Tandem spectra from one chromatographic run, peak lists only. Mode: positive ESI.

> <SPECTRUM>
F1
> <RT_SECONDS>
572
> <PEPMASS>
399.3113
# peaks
115.966;13.64, 133.973;3.75, 163.075;3.61, 396.458;10.57, 397.291;3.75,
397.462;4.25, 399.309;100.00

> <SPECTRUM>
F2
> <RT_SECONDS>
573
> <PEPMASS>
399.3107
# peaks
115.964;12.32, 116.973;3.07, 117.959;3.34, 396.456;4.05, 397.294;3.11,
397.458;3.03, 399.311;100.00

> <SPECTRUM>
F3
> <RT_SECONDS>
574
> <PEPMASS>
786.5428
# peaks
115.075;2.32, 117.092;3.93, 157.124;1.36, 166.124;1.26, 175.132;2.35,
184.072;2.33, 186.128;2.70, 215.147;1.56, 233.174;1.47, 291.219;1.63,
331.212;1.13, 337.105;2.44, 389.251;3.22, 447.301;5.11, 448.301;0.94,
505.337;3.89, 506.337;1.24, 563.380;3.50, 564.386;1.30, 621.421;2.79,
622.426;1.37, 679.465;2.50, 680.464;1.06, 737.507;1.31, 738.507;1.01,
783.599;1.92, 784.605;1.05, 786.547;100.00

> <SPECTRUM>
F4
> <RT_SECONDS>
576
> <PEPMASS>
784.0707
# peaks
99.082;26.51, 115.075;35.06, 117.092;100.00, 157.104;24.46, 157.120;21.72,
175.132;84.62, 184.074;18.76, 186.123;38.84, 215.147;22.94, 233.177;49.15,
273.190;18.65, 313.201;28.34, 331.207;17.33, 337.106;34.55, 389.255;38.01,
447.292;59.52, 448.302;25.07, 505.338;81.54, 506.340;30.27, 563.385;37.72,
564.389;22.52, 621.422;55.96, 622.426;22.22, 679.464;49.85, 725.501;20.39,
726.176;19.87, 737.505;41.48, 738.505;20.18

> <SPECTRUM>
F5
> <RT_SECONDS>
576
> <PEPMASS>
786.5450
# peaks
99.081;1.71, 108.086;0.59, 115.076;0.59, 117.092;3.74, 157.105;1.46,
157.122;1.59, 175.134;3.47, 184.075;0.94, 186.125;1.78, 233.175;2.09,
273.187;0.59, 291.217;0.76, 313.198;0.93, 331.215;1.35, 337.107;1.84,
389.254;3.09, 447.294;4.40, 448.299;0.87, 505.338;3.47, 506.346;1.00,
563.379;3.17, 564.383;1.33, 621.421;3.57, 622.418;0.67, 679.462;2.79,
680.466;0.98, 737.508;1.96, 786.547;100.00

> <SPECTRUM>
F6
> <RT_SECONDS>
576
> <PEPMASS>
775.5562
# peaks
87.046;21.33, 99.081;30.59, 115.075;28.03, 117.091;100.00, 137.106;12.92,
157.104;29.00, 157.122;26.76, 175.133;78.61, 186.125;40.60, 215.142;13.01,
233.175;35.30, 313.198;27.69, 331.208;26.32, 371.244;16.03, 389.253;74.02,
445.281;14.09, 447.296;87.11, 448.299;23.56, 503.326;14.53, 505.336;74.07,
506.342;14.58, 563.380;59.96, 564.384;27.39, 621.421;56.10, 622.422;18.21,
679.464;49.73, 680.465;15.54, 737.508;30.10

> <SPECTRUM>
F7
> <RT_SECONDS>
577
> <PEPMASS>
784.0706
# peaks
87.046;22.60, 99.079;31.91, 115.075;20.75, 117.091;94.19, 157.104;54.00,
157.123;41.70, 175.134;92.72, 186.124;61.96, 215.146;29.79, 233.176;66.06,
244.169;25.71, 331.207;37.62, 337.105;32.01, 371.244;19.59, 389.254;74.71,
447.295;84.18, 448.301;23.67, 505.336;78.66, 506.343;30.93, 563.378;98.34,
564.386;22.69, 619.407;22.60, 621.424;100.00, 622.432;33.57, 679.465;56.05,
680.470;32.50, 737.507;63.04, 738.505;19.01

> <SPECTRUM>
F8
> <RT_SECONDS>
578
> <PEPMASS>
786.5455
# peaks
81.033;0.67, 99.081;1.31, 115.077;1.16, 117.092;3.38, 157.103;2.36,
157.121;1.22, 175.134;2.36, 186.124;1.94, 215.147;1.23, 233.176;1.34,
244.167;0.68, 313.202;0.79, 331.210;1.12, 371.244;0.71, 389.253;3.00,
390.257;0.74, 447.296;3.39, 505.336;3.61, 506.343;1.62, 563.381;2.98,
564.388;1.23, 621.419;2.97, 622.426;0.71, 679.466;2.71, 680.464;0.93,
737.505;2.03, 738.509;0.84, 786.547;100.00

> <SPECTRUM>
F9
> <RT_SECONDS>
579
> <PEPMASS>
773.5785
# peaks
99.081;34.89, 115.076;49.24, 117.091;100.00, 157.105;32.35, 157.122;33.08,
175.132;63.57, 186.123;15.22, 233.175;38.16, 313.200;25.59, 331.212;29.44,
371.238;16.17, 389.253;63.28, 390.258;23.03, 429.287;14.54, 445.280;21.00,
447.296;82.67, 448.300;17.22, 503.321;27.71, 505.337;74.56, 506.344;23.94,
563.381;70.80, 564.384;20.58, 621.420;53.96, 622.424;15.12, 677.457;20.50,
679.463;55.13, 737.506;36.16, 771.526;21.53

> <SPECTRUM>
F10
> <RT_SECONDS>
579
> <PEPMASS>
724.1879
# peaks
99.082;57.08, 115.073;31.10, 117.092;72.07, 157.107;44.48, 175.134;88.96,
203.095;31.88, 215.146;40.55, 233.171;51.17, 291.222;31.88, 337.107;49.22,
361.277;51.56, 380.251;38.57, 389.252;38.18, 409.274;100.00, 438.294;52.73,
447.296;79.54, 467.311;88.57, 467.811;31.49, 496.327;39.77, 496.847;48.83,
505.344;44.87, 525.360;44.87, 563.386;60.25, 621.421;33.47, 679.463;53.96,
680.468;30.32

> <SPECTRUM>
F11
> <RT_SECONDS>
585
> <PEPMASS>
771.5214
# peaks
115.075;4.61, 117.091;2.86, 157.120;5.63, 186.131;2.44, 200.126;3.16,
337.103;6.71, 387.238;3.55, 389.251;2.59, 447.292;4.03, 475.298;2.71,
505.333;4.64, 563.390;4.09, 621.424;3.31, 679.461;2.59, 737.516;3.16,
769.531;2.62, 771.523;100.00

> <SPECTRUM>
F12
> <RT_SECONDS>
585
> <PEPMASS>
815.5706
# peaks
81.034;1.76, 115.077;1.97, 117.092;8.26, 175.131;4.67, 186.128;2.48,
233.175;2.31, 244.166;2.68, 291.216;1.64, 302.210;1.66, 337.106;6.00,
389.255;4.43, 447.291;4.65, 505.344;3.34, 563.384;3.56, 621.417;3.81,
679.474;4.26, 737.501;2.70, 813.569;1.68, 815.568;100.00

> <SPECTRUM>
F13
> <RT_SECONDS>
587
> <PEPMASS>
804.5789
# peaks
87.045;23.65, 99.081;17.36, 115.077;28.05, 117.091;100.00, 157.105;32.40,
175.134;79.69, 186.124;29.64, 233.175;30.44, 291.218;14.32, 313.201;17.43,
331.210;14.03, 337.109;15.26, 389.254;39.11, 390.255;11.86, 447.296;52.49,
505.337;62.06, 506.334;11.86, 561.362;15.69, 563.378;43.53, 564.385;16.20,
621.420;43.75, 622.421;11.86, 679.470;40.43, 680.475;15.76, 737.503;27.39,
738.511;16.99, 795.547;26.54, 802.898;46.70

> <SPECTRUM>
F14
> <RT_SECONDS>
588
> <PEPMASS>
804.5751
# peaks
87.046;24.66, 99.081;27.34, 115.076;40.23, 117.091;100.00, 157.104;30.22,
157.123;45.12, 175.134;53.56, 186.126;21.13, 233.175;39.43, 313.199;25.83,
337.107;19.03, 389.251;59.72, 447.296;84.57, 448.299;18.77, 503.323;22.30,
505.335;57.57, 506.344;21.19, 563.381;66.60, 564.388;20.73, 621.424;63.13,
622.428;16.81, 679.469;53.61, 680.467;16.61, 737.506;29.42, 738.519;21.33,
745.180;17.79, 795.552;28.32, 802.894;54.98

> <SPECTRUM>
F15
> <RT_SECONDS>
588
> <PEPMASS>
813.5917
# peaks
87.046;26.46, 99.081;39.50, 115.077;39.92, 117.091;95.51, 157.102;29.83,
157.122;54.05, 175.135;78.27, 186.123;59.38, 215.149;32.64, 233.174;51.42,
313.199;22.13, 331.208;24.79, 337.104;50.83, 389.246;54.05, 390.257;22.27,
447.295;87.11, 448.303;21.57, 503.323;19.47, 505.339;100.00, 561.370;21.70,
563.381;78.17, 621.424;80.13, 622.423;31.93, 679.469;58.98, 680.471;34.74,
737.513;60.79, 738.510;23.67, 795.542;40.06

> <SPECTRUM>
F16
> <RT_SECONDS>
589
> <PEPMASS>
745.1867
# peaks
87.046;3.62, 99.082;3.13, 117.093;3.52, 157.120;3.38, 175.138;3.34,
215.146;3.55, 249.062;3.09, 337.106;6.85, 380.251;7.73, 380.748;3.80,
409.265;6.08, 438.292;10.19, 438.791;4.96, 447.292;5.13, 467.321;4.89,
467.807;5.45, 496.337;9.17, 505.337;7.52, 525.359;5.69, 525.859;7.80,
563.378;5.76, 583.397;3.20, 601.523;3.02, 737.508;4.43, 738.516;4.01,
741.579;4.32, 742.502;3.31, 745.186;100.00

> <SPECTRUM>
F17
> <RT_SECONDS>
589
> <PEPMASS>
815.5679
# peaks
99.082;1.34, 115.077;0.80, 117.091;4.24, 157.103;2.35, 175.133;2.66,
186.123;2.98, 215.146;1.73, 233.174;1.32, 255.158;0.78, 313.200;1.16,
331.209;1.21, 337.107;1.51, 389.251;2.73, 445.278;0.81, 447.296;3.56,
503.320;0.86, 505.338;3.24, 506.338;0.93, 563.380;3.35, 564.383;1.07,
621.422;2.89, 622.421;0.91, 679.467;2.24, 680.466;1.45, 737.504;2.40,
795.544;1.73, 796.541;0.84, 815.567;100.00

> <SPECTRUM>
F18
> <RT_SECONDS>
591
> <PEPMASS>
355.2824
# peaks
354.412;14.61, 355.284;100.00

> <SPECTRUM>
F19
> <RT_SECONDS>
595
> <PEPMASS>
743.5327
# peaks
117.090;77.88, 157.121;29.57, 175.134;46.17, 186.123;30.00, 233.172;22.77,
337.101;55.13, 380.245;35.33, 389.253;42.14, 409.265;39.36, 409.772;32.76,
438.288;58.11, 438.793;39.99, 447.297;48.51, 467.311;62.35, 467.816;30.64,
496.333;100.00, 496.834;21.28, 505.338;42.77, 525.354;60.01, 525.850;26.59,
526.355;21.28, 554.376;39.58, 554.876;33.20, 563.380;23.62, 621.420;54.88,
679.465;47.24, 737.506;39.79, 738.507;24.46

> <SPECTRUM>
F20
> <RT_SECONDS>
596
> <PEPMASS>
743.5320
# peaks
99.082;68.60, 115.075;32.62, 175.136;32.93, 186.125;50.15, 273.188;33.23,
313.199;37.77, 337.107;63.13, 342.221;40.48, 351.228;37.16, 380.248;36.55,
389.253;41.38, 409.267;100.00, 409.775;35.96, 438.296;66.16, 447.296;50.73,
467.313;92.77, 496.330;86.08, 496.837;85.21, 505.339;91.26, 525.356;85.79,
554.376;51.95, 583.397;40.48, 612.920;34.45, 621.414;40.48, 679.464;74.90,
680.464;62.55, 737.508;96.97, 738.518;47.12

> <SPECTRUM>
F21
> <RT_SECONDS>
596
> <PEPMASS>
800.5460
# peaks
87.046;8.69, 99.079;7.56, 115.076;9.60, 117.093;12.72, 158.123;3.93,
175.133;9.81, 313.197;4.75, 331.210;6.18, 337.104;4.75, 389.251;14.29,
438.788;4.29, 447.293;12.05, 467.302;3.93, 505.338;6.99, 563.373;4.34,
621.425;4.85, 679.420;4.44, 679.462;8.22, 737.507;6.99, 744.846;34.89,
745.185;34.33, 745.525;26.71, 745.851;7.46, 746.180;5.57, 795.553;4.29,
800.541;100.00

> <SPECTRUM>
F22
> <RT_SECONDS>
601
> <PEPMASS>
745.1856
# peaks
99.083;2.51, 117.090;3.87, 157.125;2.13, 175.136;2.67, 186.126;4.06,
244.163;2.43, 337.105;2.44, 380.251;4.56, 389.257;3.35, 409.271;5.13,
438.287;5.70, 438.792;3.61, 447.295;4.26, 467.312;4.82, 467.811;2.06,
496.337;4.05, 505.336;4.40, 525.359;5.59, 525.857;3.24, 554.376;4.07,
554.891;2.31, 563.378;2.54, 583.395;3.05, 621.423;4.39, 679.469;3.33,
737.507;4.07, 738.508;2.43, 745.186;100.00

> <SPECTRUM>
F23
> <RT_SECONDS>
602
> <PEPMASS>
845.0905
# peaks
87.046;1.00, 99.081;1.72, 115.077;1.25, 117.092;3.03, 157.104;2.29,
157.121;1.69, 175.134;2.80, 186.124;3.30, 215.145;1.77, 233.172;1.68,
273.189;1.01, 337.104;1.86, 389.253;3.13, 447.295;4.31, 448.294;0.99,
505.337;2.85, 506.342;1.41, 563.378;5.38, 564.385;1.20, 621.422;5.07,
622.429;1.71, 679.464;2.69, 680.468;1.47, 737.508;2.24, 739.510;1.17,
795.550;2.49, 843.577;12.31, 845.090;100.00

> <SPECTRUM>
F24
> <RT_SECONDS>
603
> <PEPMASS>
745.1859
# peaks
117.091;4.83, 157.122;2.34, 175.135;4.43, 186.124;2.77, 322.207;2.86,
337.107;2.93, 351.228;2.44, 371.242;3.45, 380.249;4.07, 389.256;2.73,
409.268;6.42, 409.769;3.90, 438.294;6.48, 438.797;2.88, 447.292;4.61,
467.310;6.73, 467.810;4.33, 496.335;6.26, 505.337;3.12, 525.355;4.39,
554.378;4.93, 554.881;2.28, 563.384;3.16, 583.396;2.79, 621.415;4.09,
679.464;4.73, 737.507;5.70, 745.187;100.00

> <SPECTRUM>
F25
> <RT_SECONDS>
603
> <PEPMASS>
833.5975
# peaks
87.045;15.03, 99.081;29.22, 115.077;36.23, 117.092;100.00, 157.101;19.17,
157.121;54.10, 175.133;54.54, 215.145;18.97, 233.175;36.99, 313.198;16.72,
331.209;21.28, 389.253;42.97, 445.279;17.41, 447.295;58.01, 448.298;18.69,
505.338;45.90, 506.339;19.45, 561.366;18.76, 563.379;52.20, 564.383;19.45,
621.421;48.07, 622.426;15.98, 679.464;58.74, 680.465;22.09, 737.509;41.06,
795.548;32.76, 830.069;52.49, 830.568;21.35

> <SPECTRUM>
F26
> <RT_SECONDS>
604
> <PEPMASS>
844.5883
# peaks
99.081;2.22, 115.075;1.23, 117.090;5.22, 157.107;2.39, 175.134;2.48,
186.124;3.54, 215.146;1.88, 233.176;2.48, 273.192;1.16, 337.106;3.02,
338.109;1.01, 389.254;3.44, 390.255;1.04, 445.281;1.25, 447.295;5.13,
448.296;1.09, 503.324;1.40, 505.337;4.35, 563.378;4.99, 564.381;1.84,
621.419;4.13, 622.417;1.16, 679.465;5.19, 680.474;1.49, 737.504;3.68,
738.503;1.15, 795.545;2.20, 844.588;100.00

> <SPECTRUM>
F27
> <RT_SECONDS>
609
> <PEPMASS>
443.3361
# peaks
133.975;3.48, 259.032;3.48, 315.096;5.88, 389.168;5.83, 443.336;100.00

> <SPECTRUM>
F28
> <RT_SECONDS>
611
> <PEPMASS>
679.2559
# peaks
337.105;45.14, 338.110;8.97, 365.137;100.00, 366.138;18.96, 367.141;2.42

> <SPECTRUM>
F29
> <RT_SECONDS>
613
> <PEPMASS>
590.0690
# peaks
117.087;1.60, 155.081;2.91, 174.072;4.51, 175.065;1.54, 191.019;1.79,
203.094;4.62, 232.113;2.82, 233.110;2.24, 249.063;2.33, 251.060;1.63,
261.135;2.61, 313.196;2.42, 337.112;1.63, 365.152;1.79, 380.243;1.60,
389.258;3.94, 423.190;1.47, 447.295;3.80, 467.307;1.46, 496.327;1.54,
505.340;2.65, 559.023;1.35, 561.367;1.47, 563.379;1.93, 588.064;1.88,
590.070;100.00

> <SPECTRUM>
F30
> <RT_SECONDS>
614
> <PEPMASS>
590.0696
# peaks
99.082;1.36, 117.091;2.00, 155.080;3.48, 174.072;8.58, 175.067;2.68,
175.089;1.93, 203.090;2.69, 211.031;1.33, 232.116;4.35, 247.048;1.44,
249.059;2.60, 251.059;1.77, 261.135;1.77, 307.104;1.50, 313.200;2.16,
331.212;1.77, 337.106;2.24, 351.226;1.36, 365.143;1.94, 371.239;1.64,
389.255;2.11, 429.288;1.35, 447.301;3.85, 467.309;1.36, 505.335;3.71,
539.275;2.05, 563.374;3.46, 590.070;100.00

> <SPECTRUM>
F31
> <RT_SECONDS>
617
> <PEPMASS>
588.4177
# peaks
117.091;38.72, 155.078;50.44, 174.071;100.00, 175.133;38.45, 203.091;44.29,
204.095;27.29, 232.115;43.46, 233.118;30.91, 249.061;37.89, 251.060;22.56,
307.110;28.69, 313.201;45.41, 337.109;27.29, 351.225;24.79, 365.143;36.21,
380.248;36.21, 389.252;54.88, 409.267;33.42, 423.196;25.34, 447.297;66.85,
448.296;23.95, 467.310;52.34, 505.329;31.47, 506.340;25.07, 558.020;58.50,
563.373;38.99

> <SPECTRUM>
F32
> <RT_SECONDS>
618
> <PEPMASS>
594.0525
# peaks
174.075;6.24, 175.070;3.80, 203.093;8.09, 209.032;4.25, 247.049;3.53,
249.037;3.57, 249.062;9.63, 261.139;4.66, 305.089;3.85, 307.103;6.06,
337.114;3.44, 365.145;5.61, 423.196;3.62, 424.189;4.70, 481.228;5.56,
483.239;3.44, 505.344;4.89, 563.380;8.28, 564.384;3.57, 590.075;8.18,
590.404;35.18, 590.739;100.00, 591.013;4.79, 591.074;46.90, 591.405;15.60,
591.736;7.64

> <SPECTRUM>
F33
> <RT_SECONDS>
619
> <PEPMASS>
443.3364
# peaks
179.070;7.26, 259.026;4.50, 315.097;4.69, 351.811;4.65, 389.171;5.81,
441.335;4.11, 443.337;100.00

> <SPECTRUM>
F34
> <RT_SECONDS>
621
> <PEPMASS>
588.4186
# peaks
99.084;24.50, 232.116;19.06, 247.047;22.28, 389.249;23.02, 558.019;100.00,
563.402;20.04, 586.040;19.80

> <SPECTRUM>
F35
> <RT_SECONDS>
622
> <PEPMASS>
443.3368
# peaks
133.975;3.58, 179.071;3.86, 259.035;3.72, 389.168;11.30, 443.337;100.00

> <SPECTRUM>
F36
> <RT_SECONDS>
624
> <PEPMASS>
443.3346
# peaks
115.965;3.14, 179.069;5.25, 233.072;3.33, 259.032;3.25, 315.098;4.33,
333.107;3.60, 389.172;6.59, 441.314;3.33, 443.335;100.00

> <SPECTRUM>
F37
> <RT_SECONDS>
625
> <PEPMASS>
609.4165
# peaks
117.092;2.52, 155.079;1.59, 174.073;2.75, 175.134;1.92, 203.092;3.34,
204.097;2.73, 207.019;1.59, 249.065;2.32, 261.133;1.62, 313.199;2.75,
331.213;2.26, 389.248;2.21, 390.254;1.56, 409.265;2.24, 429.285;1.80,
438.291;2.52, 438.795;1.51, 445.276;1.64, 447.293;4.62, 467.308;1.86,
496.328;2.49, 496.833;2.08, 505.335;3.59, 525.854;1.53, 563.377;4.53,
564.383;1.84, 597.313;1.76, 609.416;100.00

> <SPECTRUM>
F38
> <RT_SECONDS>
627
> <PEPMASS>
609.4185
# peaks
117.090;2.52, 174.072;2.85, 175.071;1.23, 175.131;1.92, 203.094;3.10,
204.091;1.41, 209.034;1.32, 232.113;2.05, 249.064;2.13, 261.137;1.51,
290.157;1.82, 307.103;1.64, 313.198;2.17, 331.211;1.93, 371.233;1.41,
380.249;2.02, 389.248;3.41, 409.269;1.46, 438.286;2.38, 445.280;1.23,
447.294;5.53, 467.309;2.25, 467.812;1.31, 496.335;1.96, 505.337;3.94,
563.378;3.52, 609.417;100.00

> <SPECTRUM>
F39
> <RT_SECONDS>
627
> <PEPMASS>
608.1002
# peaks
99.081;37.04, 117.090;53.56, 155.077;31.79, 174.071;100.00, 175.070;27.20,
175.133;34.52, 186.124;29.08, 203.093;50.20, 204.091;29.91, 232.114;49.17,
233.177;37.45, 249.057;30.35, 261.134;74.90, 313.200;33.25, 351.228;26.37,
380.247;28.25, 389.252;74.46, 409.266;62.99, 438.290;31.59, 447.295;83.89,
458.310;32.42, 467.312;35.77, 496.332;33.06, 503.319;40.58, 505.333;60.06,
506.341;26.37, 525.857;31.59, 563.378;92.68

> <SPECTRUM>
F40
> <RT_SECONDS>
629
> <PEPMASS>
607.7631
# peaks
117.091;27.51, 155.080;21.86, 174.072;53.52, 175.067;27.83, 175.131;20.64,
186.124;39.31, 203.093;46.95, 204.092;22.94, 232.115;49.54, 233.172;22.47,
249.061;35.94, 261.133;20.95, 331.208;28.30, 351.230;48.32, 371.250;22.94,
380.247;35.33, 380.752;21.41, 387.237;23.85, 389.251;56.45, 409.270;41.60,
409.775;33.94, 438.295;39.92, 438.786;39.75, 447.293;100.00, 467.315;28.91,
496.334;33.94, 505.334;76.12, 563.380;67.29

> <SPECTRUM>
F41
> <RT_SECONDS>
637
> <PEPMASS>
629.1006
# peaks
117.091;6.05, 157.122;1.79, 174.073;2.06, 203.094;1.82, 232.115;1.92,
233.177;1.82, 249.062;1.62, 313.201;2.78, 342.224;1.71, 351.226;1.86,
371.242;1.71, 380.249;3.83, 389.250;4.13, 409.267;5.66, 409.769;1.59,
438.291;6.20, 438.785;1.63, 447.296;7.42, 448.299;2.13, 467.309;2.75,
505.336;6.22, 525.358;3.16, 554.873;1.89, 563.380;3.98, 619.419;2.78,
621.421;5.99, 622.414;1.97, 629.099;100.00

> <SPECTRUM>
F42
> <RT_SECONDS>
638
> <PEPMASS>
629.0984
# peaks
87.045;1.43, 117.093;2.93, 157.105;1.94, 157.121;2.11, 175.131;1.87,
203.093;1.59, 232.116;1.91, 244.169;1.49, 249.063;1.49, 313.202;1.77,
331.210;1.95, 351.224;2.62, 371.240;1.97, 380.245;1.52, 389.253;4.16,
409.268;3.22, 438.288;3.37, 438.795;1.53, 447.295;4.72, 467.311;2.33,
496.328;1.70, 496.831;1.53, 503.320;2.19, 505.338;3.16, 506.337;1.49,
563.380;3.20, 621.415;3.93, 629.099;100.00

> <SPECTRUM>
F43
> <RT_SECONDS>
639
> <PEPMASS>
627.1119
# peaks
117.089;5.91, 155.077;5.70, 174.073;5.91, 175.133;4.04, 209.032;3.71,
232.117;3.68, 261.135;3.85, 331.205;3.71, 371.239;9.44, 380.248;7.09,
389.250;10.21, 390.254;4.88, 408.265;3.94, 409.270;7.46, 438.289;6.22,
438.790;4.79, 447.297;13.31, 467.306;4.62, 496.333;7.79, 505.337;12.16,
542.016;8.50, 560.024;4.29, 563.377;6.97, 621.422;11.43, 622.430;5.91,
623.031;11.45, 624.034;100.00, 625.037;16.21

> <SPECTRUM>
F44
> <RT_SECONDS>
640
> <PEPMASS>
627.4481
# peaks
81.033;7.90, 117.091;11.84, 174.072;11.35, 175.136;8.21, 186.125;14.87,
203.093;22.88, 215.144;7.23, 232.112;11.16, 261.133;7.42, 313.197;10.47,
371.239;9.91, 380.247;14.71, 389.253;22.55, 409.269;18.98, 438.290;13.61,
438.791;7.37, 447.295;18.73, 448.299;9.80, 467.309;16.80, 467.810;9.30,
496.331;9.80, 505.335;20.35, 542.019;11.54, 563.379;19.67, 621.423;20.73,
622.421;7.11, 624.037;100.00, 625.046;17.40

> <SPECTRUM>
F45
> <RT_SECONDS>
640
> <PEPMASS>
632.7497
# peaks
155.077;2.71, 174.071;3.64, 175.070;2.73, 203.093;5.95, 232.116;3.49,
247.049;2.67, 249.062;3.88, 270.871;2.54, 286.888;3.37, 290.155;2.39,
307.102;2.56, 365.146;6.40, 389.249;2.71, 423.194;3.52, 447.296;3.64,
481.234;3.64, 483.232;2.20, 505.336;2.29, 539.266;4.09, 563.382;4.00,
621.416;4.51, 628.765;3.07, 629.099;51.76, 629.432;100.00, 629.768;59.57,
629.933;2.75, 630.108;20.19, 630.436;7.64

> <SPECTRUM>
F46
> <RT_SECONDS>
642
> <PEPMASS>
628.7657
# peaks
117.091;3.47, 157.105;1.48, 174.072;3.60, 186.124;1.37, 232.113;2.70,
233.174;1.64, 261.132;1.72, 313.199;1.84, 331.212;1.78, 342.223;1.36,
371.241;1.32, 380.248;3.49, 389.251;4.04, 409.268;3.59, 438.291;3.18,
438.790;2.14, 447.294;6.84, 448.295;1.35, 467.313;4.00, 467.814;2.20,
496.337;2.18, 496.837;1.53, 505.334;4.78, 506.343;1.39, 525.352;1.63,
563.372;3.90, 621.421;5.39, 628.764;100.00

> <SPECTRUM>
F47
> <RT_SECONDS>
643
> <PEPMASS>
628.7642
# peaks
115.075;1.70, 117.091;3.31, 174.072;4.32, 175.133;2.82, 186.124;1.89,
232.115;2.44, 233.111;1.23, 233.176;2.19, 313.202;1.44, 331.210;1.85,
371.242;2.10, 380.249;3.70, 389.254;6.26, 409.271;2.42, 409.771;2.09,
438.288;2.63, 438.790;2.79, 447.295;4.75, 467.312;3.55, 496.335;2.20,
505.338;3.19, 506.335;1.20, 525.357;1.80, 525.852;1.31, 563.376;4.29,
621.421;5.47, 622.414;1.50, 628.764;100.00

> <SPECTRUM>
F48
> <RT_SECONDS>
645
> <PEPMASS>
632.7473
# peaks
99.081;2.97, 174.072;6.02, 175.069;2.46, 203.093;7.59, 207.015;3.25,
209.034;3.81, 247.046;4.12, 249.060;5.80, 251.061;2.12, 307.107;2.14,
365.145;2.84, 423.186;3.51, 447.298;2.35, 481.231;2.51, 505.334;2.97,
539.278;2.05, 563.381;3.01, 597.315;3.27, 621.423;5.82, 622.427;2.24,
628.765;7.94, 629.100;49.29, 629.435;100.00, 629.769;61.13, 630.101;21.85,
630.437;5.14, 630.759;2.03

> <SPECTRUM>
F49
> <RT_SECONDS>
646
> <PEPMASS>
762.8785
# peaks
115.077;34.01, 117.091;60.35, 175.134;54.00, 193.771;37.01, 203.090;71.00,
232.113;38.33, 290.155;42.33, 313.201;47.00, 380.250;80.32, 389.255;79.35,
409.269;87.35, 409.768;42.33, 438.288;71.00, 438.784;46.00, 447.293;64.65,
467.310;99.02, 467.811;36.33, 496.326;74.02, 505.333;75.00, 525.854;60.35,
554.374;48.00, 554.877;41.67, 563.374;56.01, 612.921;38.33, 621.425;69.68,
679.460;41.67, 737.509;100.00, 738.512;34.33

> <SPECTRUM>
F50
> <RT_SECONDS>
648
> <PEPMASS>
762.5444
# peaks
99.080;38.77, 115.077;35.38, 117.091;53.66, 157.103;51.46, 175.132;66.11,
186.123;28.54, 203.093;48.05, 215.146;30.74, 261.136;37.08, 351.227;33.91,
380.252;26.10, 389.247;36.11, 409.267;73.93, 438.293;59.03, 447.295;76.81,
467.312;100.00, 467.813;52.69, 496.333;86.08, 497.338;31.23, 505.334;39.99,
525.355;65.14, 525.861;29.27, 554.376;67.09, 563.376;38.77, 583.391;34.64,
621.422;52.20, 679.460;33.18, 737.505;89.26

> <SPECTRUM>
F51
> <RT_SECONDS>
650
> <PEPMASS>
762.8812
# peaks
99.084;34.79, 117.089;71.09, 157.121;25.44, 174.071;29.13, 175.133;28.05,
186.124;51.07, 233.177;30.00, 247.831;25.66, 261.138;33.25, 371.241;34.79,
380.250;54.79, 389.250;39.77, 409.264;68.07, 438.291;100.00, 439.288;30.00,
448.292;25.88, 467.311;83.69, 467.809;51.32, 496.330;48.05, 496.826;38.04,
505.329;33.91, 554.881;30.22, 563.377;32.40, 583.403;36.08, 621.421;52.20,
679.466;45.65, 737.509;77.59, 738.517;32.40

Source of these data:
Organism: Homo sapiens
Mass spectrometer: maXis
Study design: Untargeted metabolomics of late preterm infants sampled at three body sites: skin, oral cavity and stool. The design compares the metabolite profiles of the body sites, with solvent and swab blanks and standard mixes as controls.
Preparation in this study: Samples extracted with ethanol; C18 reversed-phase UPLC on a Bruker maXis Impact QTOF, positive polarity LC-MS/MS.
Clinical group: healthy late preterm infant
Method: C18 RP-UPLC maXis Impact positive mode
Material: oral cavity swab
Keywords: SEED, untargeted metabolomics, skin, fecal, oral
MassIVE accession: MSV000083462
